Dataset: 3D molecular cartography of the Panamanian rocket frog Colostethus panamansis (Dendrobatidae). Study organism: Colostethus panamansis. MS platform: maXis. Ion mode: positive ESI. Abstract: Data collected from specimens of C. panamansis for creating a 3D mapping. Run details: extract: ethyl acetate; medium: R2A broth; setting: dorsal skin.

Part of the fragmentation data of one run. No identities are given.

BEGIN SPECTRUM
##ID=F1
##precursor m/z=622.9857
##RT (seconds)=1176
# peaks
540.0057 100
477.9865 37
558.0173 28
475.9909 28
393.9692 19
413.9795 16
455.9880 15
415.9713 15
541.0106 14
331.9539 12
END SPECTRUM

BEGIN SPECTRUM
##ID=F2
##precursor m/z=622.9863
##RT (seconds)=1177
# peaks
540.0043 100
477.9879 35
558.0173 35
393.9689 25
475.9923 23
455.9878 16
415.9716 13
541.0093 13
289.9447 11
413.9748 11
END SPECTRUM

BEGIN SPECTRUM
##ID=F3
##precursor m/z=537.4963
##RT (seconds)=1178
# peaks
282.2783 100
299.3055 20
281.2942 15
283.2829 12
310.3110 12
254.2472 11
284.2874 5
327.3393 5
283.0263 4
338.3579 4
END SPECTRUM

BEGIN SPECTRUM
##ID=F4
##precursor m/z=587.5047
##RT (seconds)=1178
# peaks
97.0650 100
101.0625 53
121.0494 50
211.1008 50
474.3463 50
232.0694 49
436.3029 49
269.0950 48
170.9964 47
457.2749 47
END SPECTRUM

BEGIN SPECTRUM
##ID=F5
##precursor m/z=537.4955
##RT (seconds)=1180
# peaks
282.2781 100
283.2823 21
281.2951 21
299.3068 20
310.3084 7
300.3085 5
221.0844 3
341.0720 3
480.2711 3
408.2848 3
END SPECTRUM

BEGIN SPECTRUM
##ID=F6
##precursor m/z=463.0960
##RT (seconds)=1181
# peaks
299.0613 100
225.0405 41
223.0627 31
226.0413 30
281.0531 24
227.0233 22
300.0608 15
301.0628 14
229.0083 13
302.0551 12
END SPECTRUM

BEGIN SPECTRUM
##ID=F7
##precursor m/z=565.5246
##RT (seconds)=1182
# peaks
310.3086 100
282.2785 90
311.3118 23
283.2825 18
309.3251 17
299.3044 17
281.2941 13
327.3380 10
328.3400 4
300.3051 3
END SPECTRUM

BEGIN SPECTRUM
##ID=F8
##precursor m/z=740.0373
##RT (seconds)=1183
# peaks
242.1387 100
155.0699 40
185.0763 36
141.0511 34
144.0392 33
177.1222 25
291.1538 25
723.4833 24
421.1313 24
232.1402 23
END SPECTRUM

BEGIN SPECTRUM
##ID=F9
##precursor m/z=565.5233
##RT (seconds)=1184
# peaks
282.2783 100
310.3100 89
311.3136 19
283.2824 18
299.3047 17
327.3341 16
309.3259 15
281.2949 12
300.3105 4
328.3463 4
END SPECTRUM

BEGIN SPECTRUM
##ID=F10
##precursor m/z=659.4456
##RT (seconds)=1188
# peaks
401.2770 100
381.3084 62
131.0822 58
402.2740 29
382.3076 19
656.2822 17
114.0508 15
657.5259 15
383.3147 15
104.9942 11
END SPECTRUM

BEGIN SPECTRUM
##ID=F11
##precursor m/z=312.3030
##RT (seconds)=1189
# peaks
310.3088 100
266.1373 78
173.0841 65
95.0872 54
181.0788 44
196.1348 41
209.1169 41
157.0605 40
96.0523 40
177.1035 40
END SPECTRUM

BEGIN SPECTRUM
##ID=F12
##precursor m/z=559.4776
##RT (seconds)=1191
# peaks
155.0781 100
557.4972 86
137.0540 81
217.1223 79
163.0360 75
338.1597 72
539.3298 67
121.0996 66
123.0572 65
165.0544 62
END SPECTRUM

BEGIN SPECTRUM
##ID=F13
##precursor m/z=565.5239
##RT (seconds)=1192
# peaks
310.3094 100
282.2781 91
311.3108 29
327.3346 21
299.3043 20
309.3254 19
281.2944 19
283.2807 18
300.3100 5
328.3410 4
END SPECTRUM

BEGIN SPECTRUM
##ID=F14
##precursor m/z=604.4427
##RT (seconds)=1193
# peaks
362.2650 100
601.5340 84
602.5540 56
237.1669 42
369.1124 41
545.3471 41
151.1156 39
215.0000 39
544.9779 38
353.1959 36
END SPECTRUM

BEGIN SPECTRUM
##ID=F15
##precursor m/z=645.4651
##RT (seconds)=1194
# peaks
587.5480 100
387.2952 40
588.5544 22
174.9675 10
388.3063 8
643.3932 7
195.1020 7
450.3023 7
587.4647 7
277.1411 6
END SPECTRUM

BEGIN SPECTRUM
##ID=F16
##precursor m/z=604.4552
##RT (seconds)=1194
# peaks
362.2648 100
601.4810 93
449.2752 89
601.5664 83
309.1281 68
357.1483 67
363.2656 67
185.0756 66
159.9837 64
326.2770 64
END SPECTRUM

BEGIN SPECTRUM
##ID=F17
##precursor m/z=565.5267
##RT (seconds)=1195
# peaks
282.2784 100
310.3102 93
311.3132 23
283.2807 19
299.3060 18
309.3242 16
281.2955 15
327.3367 15
328.3390 6
300.3095 4
END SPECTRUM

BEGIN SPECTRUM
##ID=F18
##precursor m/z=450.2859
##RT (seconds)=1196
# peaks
279.1548 100
397.2214 80
149.1341 79
147.0840 78
447.3081 78
185.0891 76
200.1887 75
363.2793 74
260.0945 71
352.1223 71
END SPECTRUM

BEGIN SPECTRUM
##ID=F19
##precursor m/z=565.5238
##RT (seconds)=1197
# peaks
310.3105 100
282.2784 99
311.3120 24
283.2819 20
309.3252 18
299.3058 17
327.3370 13
281.2950 13
300.3073 4
328.3419 4
END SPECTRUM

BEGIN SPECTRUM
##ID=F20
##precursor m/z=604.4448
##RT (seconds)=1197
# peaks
363.2681 100
362.2652 91
601.5311 67
602.5166 45
120.9686 30
182.0833 30
129.9855 29
185.0824 29
455.7925 28
222.0724 27
END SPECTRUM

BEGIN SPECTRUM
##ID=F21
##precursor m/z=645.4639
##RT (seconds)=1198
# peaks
587.5458 100
588.5568 36
387.2917 19
643.5505 8
589.5503 8
513.2458 8
643.3618 7
132.0859 6
97.1057 5
587.4539 5
END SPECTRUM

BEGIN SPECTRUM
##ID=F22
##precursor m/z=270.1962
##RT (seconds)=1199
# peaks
225.1602 100
168.1016 59
167.1171 27
226.1559 27
140.1076 23
207.1520 20
98.0609 15
230.1346 10
169.0818 7
126.0883 7
END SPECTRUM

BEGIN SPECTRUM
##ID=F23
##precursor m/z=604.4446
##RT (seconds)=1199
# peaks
362.2653 100
363.2704 35
267.1141 28
601.5633 26
189.0426 20
159.1104 17
193.0828 17
227.0991 17
271.0863 17
408.9786 17
END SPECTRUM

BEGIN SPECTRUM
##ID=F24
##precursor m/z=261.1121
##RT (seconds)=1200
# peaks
175.0985 100
146.0694 74
214.1261 69
244.1716 68
259.1919 60
218.1420 53
202.1391 53
200.1289 51
173.0929 47
END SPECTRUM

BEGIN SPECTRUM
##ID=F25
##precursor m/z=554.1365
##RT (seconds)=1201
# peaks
299.0615 100
355.0688 80
223.0628 59
225.0410 53
285.0072 45
300.0563 38
303.0197 30
356.0701 29
301.0529 28
551.6354 26
END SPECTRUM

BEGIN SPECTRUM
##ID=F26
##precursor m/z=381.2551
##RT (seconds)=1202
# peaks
336.2238 100
291.1701 97
234.1127 65
337.2301 37
206.1140 34
263.1407 30
236.1255 26
180.1030 25
126.0882 24
265.1524 23
END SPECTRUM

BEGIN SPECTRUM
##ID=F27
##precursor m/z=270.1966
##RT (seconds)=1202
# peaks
225.1598 100
168.1015 39
226.1613 35
207.1465 29
126.0909 12
140.1079 10
179.1233 10
169.1044 9
167.1138 9
169.0825 6
END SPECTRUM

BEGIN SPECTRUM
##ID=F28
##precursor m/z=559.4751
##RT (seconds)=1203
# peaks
443.2440 100
115.0773 81
131.0082 80
557.4185 66
427.2657 48
431.3484 48
297.2620 47
443.2798 46
345.1711 42
413.2669 42
END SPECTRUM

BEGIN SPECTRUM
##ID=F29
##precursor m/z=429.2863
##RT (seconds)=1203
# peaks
427.3059 100
298.1596 27
382.2767 21
298.1894 20
173.0783 19
248.1355 18
226.0424 17
369.1651 17
206.1237 16
315.1472 15
END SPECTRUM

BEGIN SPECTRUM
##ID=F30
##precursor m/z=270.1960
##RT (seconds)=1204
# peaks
225.1588 100
207.1478 30
168.1004 30
167.1185 27
226.1414 26
226.1620 21
126.0905 7
112.0778 7
169.1075 6
109.0282 6
END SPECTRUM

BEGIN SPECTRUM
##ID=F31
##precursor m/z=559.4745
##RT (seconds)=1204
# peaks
216.9203 100
226.9490 90
443.2571 47
217.9267 41
333.1797 41
288.1774 39
254.0197 38
378.2011 37
379.2245 37
279.1980 36
END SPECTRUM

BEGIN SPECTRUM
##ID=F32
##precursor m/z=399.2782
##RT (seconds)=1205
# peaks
291.1646 100
336.2272 90
292.1692 78
123.0449 72
153.0912 59
223.0839 57
251.1548 55
147.0028 49
217.1659 45
291.1942 45
END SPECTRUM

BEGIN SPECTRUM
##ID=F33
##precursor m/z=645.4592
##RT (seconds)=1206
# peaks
587.5487 100
588.5479 29
403.2913 14
645.4629 11
137.0582 7
174.9816 7
237.1071 6
186.0479 5
251.0320 5
235.1691 5
END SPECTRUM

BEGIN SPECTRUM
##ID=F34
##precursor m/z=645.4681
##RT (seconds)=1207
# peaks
587.5482 100
588.5535 39
403.2926 22
404.2964 11
158.9727 11
589.5443 9
590.5544 9
325.0410 7
226.9501 7
237.1376 7
END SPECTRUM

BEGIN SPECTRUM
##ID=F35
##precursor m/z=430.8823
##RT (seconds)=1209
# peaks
226.9503 100
158.9632 75
429.3195 30
428.2907 17
243.0694 8
230.0365 7
270.1700 7
156.1319 6
199.0985 6
203.0737 6
END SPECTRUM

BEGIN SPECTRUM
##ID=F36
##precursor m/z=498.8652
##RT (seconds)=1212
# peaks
158.9632 100
226.9502 51
451.2609 24
175.0409 10
496.5816 9
282.2815 9
282.1042 7
169.1019 7
437.2088 7
119.0106 7
END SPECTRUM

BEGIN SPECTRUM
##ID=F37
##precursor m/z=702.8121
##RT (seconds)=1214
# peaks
226.9519 100
158.9639 26
362.9291 11
645.5114 9
430.9113 7
294.9391 5
251.0352 5
227.9533 3
292.2012 2
700.4954 2
END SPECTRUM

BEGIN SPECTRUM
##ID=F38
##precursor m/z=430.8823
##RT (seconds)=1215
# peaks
226.9513 100
158.9626 76
429.3148 22
123.0778 11
195.0994 10
159.9664 10
267.1036 10
429.2850 9
429.2368 8
146.0977 7
END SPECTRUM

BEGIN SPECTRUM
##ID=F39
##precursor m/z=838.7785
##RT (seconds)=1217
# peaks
226.9507 100
430.9136 37
362.9228 28
294.9398 16
498.8985 9
158.9640 8
566.8850 7
216.9212 6
587.5411 5
251.0322 3
END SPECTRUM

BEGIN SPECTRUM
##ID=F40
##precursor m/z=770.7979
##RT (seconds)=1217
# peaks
226.9508 100
362.9255 17
430.9102 11
158.9614 11
227.9537 6
294.9425 4
498.8948 3
216.9156 3
645.5028 3
431.9174 2
END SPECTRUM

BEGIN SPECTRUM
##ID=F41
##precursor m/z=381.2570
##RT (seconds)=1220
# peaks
291.1685 100
336.2274 89
234.1108 56
337.2298 20
126.0913 18
279.1659 14
112.0756 14
322.2108 13
263.1374 12
225.1576 12
END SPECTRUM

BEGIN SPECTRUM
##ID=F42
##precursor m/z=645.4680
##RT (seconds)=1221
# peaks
403.2877 100
587.5485 93
404.3003 49
218.9245 20
451.2606 17
311.0081 16
389.2908 16
405.2869 16
357.1551 15
398.2377 15
END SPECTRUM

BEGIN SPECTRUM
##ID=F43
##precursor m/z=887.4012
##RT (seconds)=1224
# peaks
587.5458 100
301.1669 68
588.5373 68
111.0483 46
471.1775 35
589.5617 34
213.1133 30
389.2860 28
352.9005 28
410.8674 26
END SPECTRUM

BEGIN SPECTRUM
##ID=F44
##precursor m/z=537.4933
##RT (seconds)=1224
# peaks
282.2790 100
299.3061 20
283.2831 19
281.2963 16
282.2462 6
310.3078 5
140.0657 5
300.3047 4
254.2067 4
254.2528 3
END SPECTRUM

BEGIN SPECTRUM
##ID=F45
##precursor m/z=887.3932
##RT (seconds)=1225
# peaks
587.5486 100
213.1069 72
111.0440 61
302.1662 56
199.0907 40
367.1823 39
301.1663 37
217.1385 35
448.2979 33
885.7419 33
END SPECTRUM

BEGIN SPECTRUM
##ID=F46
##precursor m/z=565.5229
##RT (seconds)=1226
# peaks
282.2774 100
310.3098 87
283.2811 20
299.3049 19
311.3116 18
327.3351 18
281.2947 15
309.3250 11
300.3077 3
328.3377 3
END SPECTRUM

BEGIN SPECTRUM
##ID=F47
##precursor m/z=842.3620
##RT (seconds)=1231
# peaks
217.1071 100
692.8550 42
734.3719 39
699.3597 31
692.3353 30
129.0506 29
199.0942 26
111.0441 23
611.3200 22
771.4138 20
END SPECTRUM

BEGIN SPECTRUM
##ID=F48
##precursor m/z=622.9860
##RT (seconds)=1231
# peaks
540.0059 100
558.0151 37
477.9887 34
393.9685 25
475.9922 25
455.9862 21
413.9748 18
541.0082 17
331.9520 15
415.9757 13
END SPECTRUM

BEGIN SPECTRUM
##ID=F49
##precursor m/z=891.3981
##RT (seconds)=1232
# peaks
301.1625 100
199.0961 97
213.1105 55
111.0437 47
217.1065 34
888.9217 27
887.4550 24
887.9650 23
789.3959 22
315.1797 21
END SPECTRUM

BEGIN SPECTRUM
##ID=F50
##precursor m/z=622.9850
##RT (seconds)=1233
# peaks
540.0059 100
477.9875 33
558.0139 32
475.9950 24
393.9693 20
455.9855 18
413.9731 15
415.9681 12
541.0065 11
331.9531 10
END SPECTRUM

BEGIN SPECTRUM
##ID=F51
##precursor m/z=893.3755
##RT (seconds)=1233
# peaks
213.1108 100
301.1656 92
199.0950 54
217.1075 52
111.0422 44
891.4675 42
129.0520 30
231.1219 21
315.1766 19
287.1531 19
END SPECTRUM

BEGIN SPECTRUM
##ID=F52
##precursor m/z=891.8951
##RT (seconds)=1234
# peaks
301.1644 100
111.0447 44
199.0929 44
789.3878 32
213.1160 29
622.0369 21
287.1456 20
218.1129 19
771.4246 18
883.4256 16
END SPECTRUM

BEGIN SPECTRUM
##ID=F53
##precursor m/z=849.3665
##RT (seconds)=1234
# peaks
111.0439 100
217.1055 81
653.3441 54
199.0943 45
626.1163 38
699.3918 36
231.1201 36
550.4032 35
845.9088 34
535.4041 33
END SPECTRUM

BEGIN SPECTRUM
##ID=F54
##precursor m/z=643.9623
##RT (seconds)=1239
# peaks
602.0104 100
318.2975 66
406.0862 65
416.2054 64
507.0847 63
371.8648 61
494.8687 56
557.6469 56
518.2883 55
176.9806 54
END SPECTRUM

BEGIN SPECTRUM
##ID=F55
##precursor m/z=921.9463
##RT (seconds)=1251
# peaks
622.0186 100
808.7180 86
666.5870 84
485.7298 71
305.2487 69
362.6519 69
405.1500 69
260.0350 68
423.0424 68
767.5919 65
END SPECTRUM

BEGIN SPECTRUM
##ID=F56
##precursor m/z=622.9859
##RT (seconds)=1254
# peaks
540.0047 100
477.9885 37
558.0173 30
475.9911 22
393.9692 21
455.9851 19
413.9764 16
541.0083 13
351.9596 13
415.9718 11
END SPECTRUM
